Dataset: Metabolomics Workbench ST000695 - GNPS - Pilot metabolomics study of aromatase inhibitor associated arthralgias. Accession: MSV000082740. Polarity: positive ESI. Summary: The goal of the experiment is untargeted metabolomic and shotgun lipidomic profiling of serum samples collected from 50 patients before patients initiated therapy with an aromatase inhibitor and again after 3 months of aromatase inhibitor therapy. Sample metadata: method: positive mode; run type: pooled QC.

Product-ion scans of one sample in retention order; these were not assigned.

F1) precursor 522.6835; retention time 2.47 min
mz = 86.0974, 104.1068, 124.9970, 184.0724, 328.3217, 339.2889, 504.3433
RelativeIntensity = 0.04, 0.33, 0.09, 1.00, 0.11, 0.19, 0.53

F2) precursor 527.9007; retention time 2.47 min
mz = 104.1065, 127.0018, 184.0728, 185.0742, 186.0773, 187.0808, 327.1970, 327.2181, 361.3209, 469.2589, 471.3018, 507.3688, 509.3638, 509.3825
RelativeIntensity = 0.36, 0.10, 1.00, 0.43, 0.57, 0.26, 0.09, 0.05, 0.05, 0.06, 0.08, 0.12, 0.36, 0.12

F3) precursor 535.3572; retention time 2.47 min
mz = 104.1075, 184.0729, 195.0372, 195.0561, 341.1787, 341.3002, 443.2602, 487.2782, 490.3048, 506.3621, 524.3679, 526.3582, 535.3564
RelativeIntensity = 0.15, 0.18, 0.10, 0.03, 0.11, 0.06, 0.05, 0.45, 0.09, 0.24, 1.00, 0.04, 0.79

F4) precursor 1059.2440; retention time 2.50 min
mz = 488.2833, 506.3581, 524.3690, 525.3782, 546.3535, 547.3541, 797.5499, 1047.6742, 1047.7367, 1048.7335, 1049.7395, 1055.8027
RelativeIntensity = 0.04, 0.05, 0.51, 0.18, 0.15, 0.10, 0.07, 0.04, 1.00, 0.93, 0.10, 0.04

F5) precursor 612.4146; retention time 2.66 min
mz = 185.1164, 263.2372, 279.2312, 281.2461, 297.2413, 315.2517, 317.2657, 391.3562, 405.3725, 435.3469, 541.4583, 559.4702, 577.4809, 595.4910
RelativeIntensity = 0.04, 0.04, 0.63, 0.06, 0.15, 0.18, 0.05, 0.09, 0.25, 0.17, 0.05, 0.35, 1.00, 0.64

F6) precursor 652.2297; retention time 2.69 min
mz = 184.0730, 321.2050, 322.2130, 579.2355, 617.5040, 635.2848, 635.3304
RelativeIntensity = 0.13, 0.10, 0.07, 0.29, 0.05, 1.00, 0.09

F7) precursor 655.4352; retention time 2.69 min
mz = 337.0251, 393.0881, 394.0910, 525.1810, 526.1841, 581.2424, 582.2443, 637.3056, 638.3055, 639.3174
RelativeIntensity = 0.04, 0.04, 0.03, 0.07, 0.13, 0.16, 0.37, 0.08, 1.00, 0.03

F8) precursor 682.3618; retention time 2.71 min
mz = 393.0888, 525.1774, 581.2414, 637.3029, 682.3606
RelativeIntensity = 0.01, 0.03, 0.14, 0.26, 1.00

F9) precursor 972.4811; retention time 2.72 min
mz = 581.2427, 637.3030, 638.3103, 654.3307, 972.4804
RelativeIntensity = 0.19, 1.00, 0.10, 0.36, 0.18

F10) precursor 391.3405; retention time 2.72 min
mz = 89.0604, 116.9697, 133.0901, 149.0226, 167.0373, 177.1134, 195.1252, 251.0437, 331.2491, 356.2033, 374.2596, 374.3142
RelativeIntensity = 0.18, 0.06, 0.15, 0.59, 0.11, 0.09, 1.00, 0.11, 0.08, 0.05, 0.11, 0.06

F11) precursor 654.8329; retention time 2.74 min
mz = 337.0235, 393.0857, 469.1154, 525.1786, 526.1823, 581.2398, 582.2446, 637.3011, 638.3068
RelativeIntensity = 0.09, 0.09, 0.05, 0.24, 0.08, 0.74, 0.28, 1.00, 0.79

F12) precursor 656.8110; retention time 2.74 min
mz = 525.1772, 526.1806, 527.1841, 581.2391, 582.2435, 583.2472, 584.2481, 637.3013, 638.3044, 639.3092, 640.3115, 654.3267, 656.8079
RelativeIntensity = 0.04, 0.05, 0.09, 0.12, 0.11, 0.41, 0.05, 0.31, 0.04, 1.00, 0.16, 0.04, 0.08
